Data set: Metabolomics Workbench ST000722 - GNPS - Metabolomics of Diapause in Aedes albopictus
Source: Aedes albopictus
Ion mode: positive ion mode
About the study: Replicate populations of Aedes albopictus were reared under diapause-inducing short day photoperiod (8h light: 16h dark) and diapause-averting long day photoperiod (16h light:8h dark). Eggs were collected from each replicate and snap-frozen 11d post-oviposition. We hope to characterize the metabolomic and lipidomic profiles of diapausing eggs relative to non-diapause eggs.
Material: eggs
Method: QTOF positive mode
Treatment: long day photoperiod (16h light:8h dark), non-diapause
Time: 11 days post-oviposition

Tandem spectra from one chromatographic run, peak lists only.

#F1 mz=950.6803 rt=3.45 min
387.279 / 10000, 560.400 / 2133, 950.678 / 1534

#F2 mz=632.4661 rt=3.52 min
214.155 / 219, 242.286 / 2322, 387.279 / 4033, 401.295 / 4299, 441.331 / 337, 459.336 / 598
570.285 / 370, 572.383 / 297, 574.418 / 10000, 614.446 / 417, 632.467 / 3667

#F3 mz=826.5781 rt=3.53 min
307.217 / 2859, 387.280 / 3948, 480.338 / 7583, 560.400 / 5078, 653.458 / 927, 811.553 / 383
826.579 / 10000

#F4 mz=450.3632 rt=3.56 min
59.062 / 10000, 60.065 / 839, 60.083 / 563, 88.115 / 265, 149.023 / 461, 334.315 / 322
349.246 / 357, 361.358 / 7079, 391.282 / 530, 409.258 / 297, 433.158 / 267, 433.249 / 244

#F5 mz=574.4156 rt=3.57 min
149.023 / 936, 174.128 / 126, 205.085 / 665, 214.159 / 127, 279.159 / 1946, 296.184 / 70
387.280 / 1653, 401.295 / 1324, 515.317 / 127, 528.344 / 59, 539.439 / 59, 559.387 / 525
574.411 / 10000

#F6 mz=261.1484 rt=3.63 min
59.060 / 3276, 98.974 / 10000, 99.978 / 3835, 113.059 / 1812, 140.002 / 3784, 141.000 / 5786
141.039 / 2026, 142.087 / 1016, 158.991 / 537, 158.999 / 1612, 159.040 / 6182, 160.001 / 1618
160.025 / 1618, 160.038 / 3235, 201.062 / 2720, 219.959 / 1897, 244.115 / 1999, 244.196 / 1999

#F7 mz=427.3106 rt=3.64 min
158.089 / 54, 170.123 / 111, 199.139 / 181, 214.161 / 374, 238.159 / 154, 254.184 / 314
254.200 / 181, 364.937 / 217, 397.270 / 1036, 397.296 / 113, 409.365 / 230, 411.263 / 58
411.300 / 58, 412.275 / 289, 427.313 / 10000

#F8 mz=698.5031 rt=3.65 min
174.128 / 312, 214.158 / 2009, 311.294 / 1157, 347.250 / 633, 352.264 / 10000, 387.281 / 2408
485.371 / 469, 525.386 / 3684, 560.404 / 336, 638.182 / 419, 663.501 / 244, 681.520 / 556
683.485 / 557

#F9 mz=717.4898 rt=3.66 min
371.247 / 4158, 387.278 / 378, 544.368 / 7847, 717.488 / 10000

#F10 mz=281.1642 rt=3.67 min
65.040 / 302, 121.030 / 572, 122.030 / 276, 123.036 / 587, 149.022 / 6528, 150.026 / 8276
151.028 / 10000, 205.088 / 915, 206.087 / 1147, 207.091 / 2588, 281.165 / 3374

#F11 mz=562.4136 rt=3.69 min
174.127 / 210, 199.130 / 120, 214.161 / 209, 215.164 / 62, 216.175 / 1938, 387.280 / 1904
387.348 / 84, 388.298 / 230, 389.295 / 1975, 502.268 / 71, 544.372 / 74, 547.378 / 323
562.411 / 10000

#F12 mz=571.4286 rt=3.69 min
71.090 / 90, 89.061 / 341, 117.093 / 150, 133.085 / 450, 161.114 / 70, 177.109 / 454
199.127 / 78, 221.138 / 282, 243.155 / 108, 309.191 / 73, 333.778 / 152, 341.343 / 128
341.359 / 77, 385.382 / 82, 413.276 / 310, 428.282 / 172, 436.770 / 203, 554.320 / 490
562.913 / 2218, 563.410 / 379, 564.346 / 132, 571.430 / 10000

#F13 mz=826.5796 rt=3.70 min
307.217 / 3992, 387.280 / 1853, 478.843 / 82, 480.337 / 3330, 560.403 / 1504, 653.466 / 303
808.527 / 81, 811.560 / 125, 826.578 / 10000

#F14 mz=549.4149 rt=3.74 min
89.061 / 487, 121.065 / 209, 133.085 / 533, 174.124 / 170, 177.110 / 428, 204.974 / 184
220.178 / 145, 221.140 / 324, 265.169 / 237, 307.213 / 180, 317.101 / 472, 335.118 / 118
341.342 / 186, 459.291 / 116, 489.250 / 1576, 504.338 / 190, 515.328 / 356, 519.347 / 211
532.357 / 2018, 540.901 / 2590, 541.409 / 313, 549.416 / 10000

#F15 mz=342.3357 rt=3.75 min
135.113 / 296, 211.204 / 350, 289.284 / 331, 301.140 / 10000, 307.299 / 759, 325.309 / 5532
342.334 / 1158

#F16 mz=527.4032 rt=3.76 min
71.085 / 103, 89.060 / 657, 133.085 / 839, 155.097 / 129, 174.124 / 137, 177.110 / 495
199.120 / 182, 221.136 / 266, 243.151 / 133, 265.161 / 277, 341.337 / 180, 377.812 / 131
384.239 / 469, 385.379 / 108, 392.746 / 156, 473.444 / 131, 503.315 / 118, 510.381 / 467
510.879 / 136, 518.889 / 3416, 519.385 / 388, 527.401 / 10000

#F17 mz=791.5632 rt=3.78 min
214.158 / 136, 272.200 / 1160, 387.279 / 3828, 445.321 / 2627, 560.400 / 2233, 618.441 / 2327
776.536 / 177, 791.562 / 10000

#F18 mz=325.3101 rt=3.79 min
88.108 / 3058, 95.085 / 2383, 109.101 / 567, 123.080 / 1206, 127.074 / 1225, 149.025 / 7671
177.164 / 2891, 204.933 / 1556, 204.986 / 3889, 211.201 / 1578, 266.147 / 5318, 307.291 / 10000

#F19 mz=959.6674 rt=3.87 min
174.127 / 1307, 307.216 / 340, 347.247 / 2151, 387.279 / 410, 480.337 / 1677, 520.368 / 1028
560.404 / 117, 613.421 / 172, 653.465 / 114, 693.492 / 376, 786.540 / 251, 959.670 / 10000

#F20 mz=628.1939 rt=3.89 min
73.050 / 228, 207.032 / 467, 223.063 / 2438, 241.073 / 447, 266.998 / 1766, 281.050 / 2026
285.021 / 232, 297.086 / 664, 341.017 / 1683, 355.069 / 8486, 371.103 / 10000, 389.116 / 523
429.087 / 1675, 445.120 / 2732, 453.359 / 244, 593.141 / 348, 593.166 / 423, 610.564 / 443
610.583 / 250, 611.160 / 330, 611.182 / 424, 628.196 / 8125

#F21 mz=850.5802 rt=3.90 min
174.128 / 1063, 347.249 / 3125, 371.246 / 99, 504.337 / 347, 520.372 / 63, 544.370 / 539
577.513 / 77, 677.462 / 886, 850.581 / 10000

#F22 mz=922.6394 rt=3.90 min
387.280 / 1289, 403.273 / 1190, 560.399 / 1350, 576.395 / 2788, 644.491 / 87, 645.479 / 170
749.511 / 430, 904.614 / 58, 905.537 / 58, 907.618 / 56, 922.636 / 10000

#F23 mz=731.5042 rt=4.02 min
174.126 / 60, 184.072 / 457, 185.076 / 65, 371.249 / 759, 385.264 / 441, 387.283 / 100
401.297 / 244, 544.366 / 1473, 558.385 / 1731, 572.479 / 71, 590.490 / 196, 713.474 / 51
731.506 / 10000

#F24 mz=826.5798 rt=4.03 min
174.127 / 2000, 307.220 / 124, 347.247 / 4646, 387.279 / 155, 436.384 / 102, 480.338 / 214
520.375 / 209, 560.398 / 200, 653.454 / 352, 826.580 / 10000

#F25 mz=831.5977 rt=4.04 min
174.124 / 91, 214.158 / 115, 272.198 / 130, 307.216 / 341, 312.232 / 94, 336.254 / 75
347.244 / 113, 387.279 / 2135, 413.265 / 1110, 441.336 / 165, 445.313 / 66, 480.336 / 153
485.352 / 1528, 560.400 / 390, 640.449 / 76, 644.465 / 147, 645.491 / 151, 646.482 / 468
658.469 / 1327, 816.572 / 220, 828.959 / 105, 831.595 / 10000

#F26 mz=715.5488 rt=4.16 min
301.154 / 233, 324.330 / 260, 435.378 / 345, 436.386 / 841, 437.395 / 10000, 574.493 / 1032
697.492 / 627, 715.555 / 1393

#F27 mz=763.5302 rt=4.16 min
174.126 / 148, 347.211 / 187, 387.281 / 2866, 417.290 / 2737, 545.363 / 169, 545.385 / 252
560.395 / 774, 578.528 / 224, 590.411 / 6089, 703.212 / 124, 718.497 / 732, 733.530 / 429
745.523 / 127, 748.510 / 319, 763.533 / 10000

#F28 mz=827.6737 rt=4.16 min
174.127 / 1800, 175.128 / 433, 307.218 / 713, 308.219 / 350, 347.248 / 4378, 348.253 / 2523
387.277 / 589, 388.284 / 599, 413.267 / 1331, 435.387 / 652, 436.385 / 1238, 437.396 / 10000
480.340 / 849, 481.344 / 1279, 561.400 / 231, 654.456 / 383, 812.545 / 296, 827.677 / 2959

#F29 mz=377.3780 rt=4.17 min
57.072 / 418, 71.084 / 700, 99.079 / 331, 109.099 / 462, 123.115 / 491, 149.023 / 2162
149.135 / 406, 153.065 / 822, 214.957 / 1218, 217.059 / 2050, 235.063 / 339, 256.962 / 8798
261.029 / 358, 261.040 / 1879, 279.156 / 1295, 298.888 / 383, 342.295 / 614, 342.313 / 2210
359.365 / 4094, 360.302 / 631, 360.327 / 1366, 377.376 / 10000

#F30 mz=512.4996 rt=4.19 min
88.112 / 362, 100.113 / 1523, 193.090 / 469, 327.203 / 916, 351.117 / 527, 351.252 / 10000
369.265 / 757, 387.279 / 332, 392.268 / 446, 392.319 / 446, 411.228 / 342, 411.283 / 2803
411.317 / 456, 434.342 / 1758, 452.285 / 479, 452.328 / 1436, 459.398 / 362, 471.349 / 977
477.398 / 1351, 494.372 / 375, 495.380 / 751, 512.494 / 4792

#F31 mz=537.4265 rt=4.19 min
59.062 / 1352, 243.132 / 61, 281.045 / 245, 282.050 / 319, 391.243 / 58, 413.272 / 89
417.283 / 248, 417.316 / 89, 433.287 / 284, 436.391 / 92, 477.246 / 96, 477.292 / 128
496.309 / 98, 501.099 / 131, 504.093 / 66, 519.417 / 299, 520.161 / 67, 537.420 / 10000

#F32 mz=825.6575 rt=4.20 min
174.126 / 355, 307.221 / 340, 347.252 / 330, 413.260 / 806, 435.381 / 10000, 652.456 / 260
765.666 / 832, 767.594 / 202, 810.547 / 5307

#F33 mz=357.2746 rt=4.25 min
59.061 / 157, 88.115 / 85, 103.085 / 92, 197.191 / 127, 228.122 / 137, 249.258 / 95
256.117 / 96, 305.310 / 105, 312.322 / 107, 340.146 / 111, 340.293 / 167, 340.332 / 1152
340.349 / 1219, 341.107 / 111, 341.205 / 751, 342.216 / 279, 357.274 / 10000

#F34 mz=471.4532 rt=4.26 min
59.062 / 1835, 351.255 / 10000, 352.271 / 352, 411.279 / 1318, 411.307 / 479, 413.266 / 1897
454.256 / 240, 471.451 / 5347

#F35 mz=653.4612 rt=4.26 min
134.097 / 153, 174.126 / 4270, 214.162 / 311, 307.219 / 806, 347.247 / 6338, 387.275 / 909
413.268 / 146, 480.337 / 2808, 560.396 / 278, 638.425 / 418, 638.469 / 149, 651.366 / 250
653.458 / 10000

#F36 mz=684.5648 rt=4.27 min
89.058 / 131, 133.085 / 243, 174.125 / 60, 177.113 / 234, 221.138 / 119, 385.364 / 110
387.252 / 63, 391.283 / 95, 413.259 / 65, 414.269 / 87, 415.252 / 163, 429.084 / 133
543.429 / 81, 580.559 / 77, 624.287 / 300, 631.481 / 100, 640.300 / 81, 649.481 / 190
649.519 / 88, 666.506 / 145, 667.537 / 1384, 684.563 / 10000

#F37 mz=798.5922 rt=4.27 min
149.022 / 1393, 167.033 / 567, 261.146 / 356, 279.157 / 768, 391.283 / 10000, 408.312 / 396
521.456 / 1483, 780.552 / 249, 798.585 / 3633

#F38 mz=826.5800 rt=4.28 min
134.097 / 86, 174.126 / 1470, 214.157 / 177, 307.218 / 966, 347.247 / 3154, 387.277 / 880
391.283 / 64, 435.382 / 366, 436.382 / 387, 480.336 / 1037, 520.366 / 196, 560.399 / 589
653.460 / 721, 811.546 / 381, 826.578 / 10000

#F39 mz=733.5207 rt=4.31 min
347.249 / 328, 387.280 / 9038, 560.401 / 10000, 718.495 / 387, 733.521 / 3821

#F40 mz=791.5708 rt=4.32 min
174.127 / 223, 347.253 / 258, 387.281 / 6177, 445.317 / 470, 560.402 / 9336, 618.433 / 385
733.523 / 10000, 791.564 / 6616

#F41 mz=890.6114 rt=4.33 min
214.157 / 67, 347.248 / 73, 387.280 / 2264, 544.370 / 577, 560.401 / 1107, 717.492 / 2002
890.614 / 10000

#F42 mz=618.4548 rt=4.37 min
174.126 / 4546, 214.159 / 2598, 272.200 / 238, 387.267 / 385, 387.284 / 938, 445.304 / 237
560.401 / 10000, 601.402 / 236, 601.454 / 460, 618.461 / 5874

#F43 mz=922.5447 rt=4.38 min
359.259 / 277, 361.273 / 276, 645.487 / 10000, 905.518 / 1898, 922.541 / 3594

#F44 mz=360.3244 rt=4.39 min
59.059 / 103, 88.113 / 137, 105.033 / 941, 159.118 / 85, 163.075 / 3845, 273.192 / 111
279.199 / 262, 293.203 / 153, 297.239 / 154, 301.140 / 722, 302.145 / 273, 343.103 / 125
343.147 / 961, 343.164 / 122, 343.187 / 125, 343.212 / 187, 343.272 / 208, 343.334 / 104
360.326 / 10000

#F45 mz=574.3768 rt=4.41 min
137.060 / 1786, 149.022 / 913, 174.127 / 142, 205.086 / 783, 217.017 / 723, 279.159 / 2627
296.193 / 102, 323.341 / 107, 387.272 / 143, 401.262 / 53, 401.292 / 260, 544.332 / 77
557.355 / 413, 559.375 / 94, 572.549 / 63, 574.375 / 10000

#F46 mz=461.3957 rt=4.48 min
59.061 / 507, 71.064 / 1387, 174.132 / 268, 175.125 / 201, 177.054 / 202, 179.091 / 611
217.125 / 374, 273.180 / 377, 419.340 / 831, 443.211 / 320, 443.352 / 1663, 461.393 / 10000

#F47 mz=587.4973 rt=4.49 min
59.062 / 1654, 301.155 / 573, 309.159 / 435, 339.283 / 608, 441.298 / 347, 507.367 / 743
557.380 / 779, 569.420 / 394, 569.475 / 1575, 587.494 / 10000

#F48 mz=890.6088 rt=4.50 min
371.249 / 156, 387.280 / 1776, 544.371 / 3560, 560.398 / 852, 717.490 / 1439, 890.613 / 10000

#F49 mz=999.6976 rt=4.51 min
307.215 / 684, 387.280 / 1411, 480.338 / 3140, 560.402 / 1937, 653.459 / 257, 733.525 / 154
826.583 / 135, 984.664 / 100, 999.703 / 10000

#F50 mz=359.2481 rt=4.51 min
95.084 / 347, 158.094 / 969, 174.127 / 1956, 175.128 / 471, 194.142 / 1157, 214.161 / 1301
272.697 / 490, 273.186 / 1273, 301.133 / 4688, 301.150 / 823, 329.197 / 1506, 331.212 / 2096
331.224 / 432, 332.225 / 432, 341.307 / 1533, 342.095 / 8521, 342.129 / 1316, 342.228 / 2303
342.254 / 658, 342.312 / 2413, 357.225 / 672, 359.244 / 10000

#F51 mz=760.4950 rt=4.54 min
184.072 / 901, 269.153 / 320, 319.137 / 146, 325.213 / 1013, 337.218 / 177, 375.194 / 389
391.279 / 137, 425.174 / 625, 431.255 / 640, 480.413 / 120, 481.241 / 396, 481.412 / 108
487.322 / 666, 537.298 / 401, 547.477 / 112, 571.471 / 2896, 575.496 / 649, 593.359 / 240
687.399 / 108, 742.534 / 121, 743.481 / 627, 760.495 / 10000

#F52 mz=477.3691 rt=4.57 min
59.062 / 10000, 59.090 / 381, 109.101 / 370, 376.268 / 412, 376.298 / 824, 424.400 / 973
424.415 / 584, 424.434 / 1022, 436.311 / 3330, 440.426 / 1486, 442.424 / 6757, 442.457 / 497
459.427 / 608, 460.274 / 1368, 460.356 / 1369, 460.422 / 659, 461.312 / 457

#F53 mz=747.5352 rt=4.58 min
174.127 / 236, 184.073 / 235, 347.249 / 268, 387.278 / 2893, 401.295 / 2705, 548.478 / 98
548.502 / 81, 560.399 / 3875, 574.413 / 3142, 606.552 / 174, 732.520 / 165, 747.529 / 10000

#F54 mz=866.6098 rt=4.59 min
174.127 / 1912, 214.159 / 81, 307.217 / 211, 347.248 / 3481, 387.279 / 1569, 427.316 / 100
480.335 / 384, 520.367 / 3354, 560.399 / 504, 600.432 / 176, 693.491 / 1039, 851.577 / 195
866.610 / 10000

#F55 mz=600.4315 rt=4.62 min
214.160 / 252, 387.282 / 1660, 411.280 / 114, 412.280 / 190, 427.311 / 5649, 585.406 / 504
600.429 / 10000

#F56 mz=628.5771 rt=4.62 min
88.106 / 54, 121.061 / 92, 174.125 / 101, 214.167 / 56, 303.276 / 330, 307.320 / 109
308.284 / 84, 308.307 / 50, 321.289 / 68, 350.354 / 88, 355.214 / 54, 359.203 / 118
359.222 / 63, 481.380 / 168, 485.348 / 448, 575.451 / 92, 610.571 / 1080, 611.478 / 405
611.518 / 142, 626.554 / 72, 628.572 / 10000

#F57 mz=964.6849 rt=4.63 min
214.157 / 56, 272.200 / 396, 387.278 / 1361, 445.321 / 1272, 560.400 / 2180, 618.442 / 777
791.558 / 400, 949.662 / 83, 964.686 / 10000

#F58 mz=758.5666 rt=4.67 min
184.073 / 1712, 387.281 / 276, 388.281 / 287, 545.376 / 348, 573.486 / 10000, 585.404 / 668
599.502 / 857, 617.513 / 330, 700.496 / 2418, 740.523 / 1349

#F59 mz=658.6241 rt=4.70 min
311.257 / 113, 333.326 / 74, 335.340 / 212, 351.333 / 67, 427.312 / 158, 517.426 / 1172
600.426 / 149, 656.521 / 60, 658.624 / 10000

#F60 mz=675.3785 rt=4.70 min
184.075 / 314, 185.080 / 72, 186.079 / 65, 285.166 / 140, 397.288 / 149, 534.492 / 62
617.183 / 74, 657.497 / 108, 658.478 / 123, 673.325 / 62, 675.381 / 10000
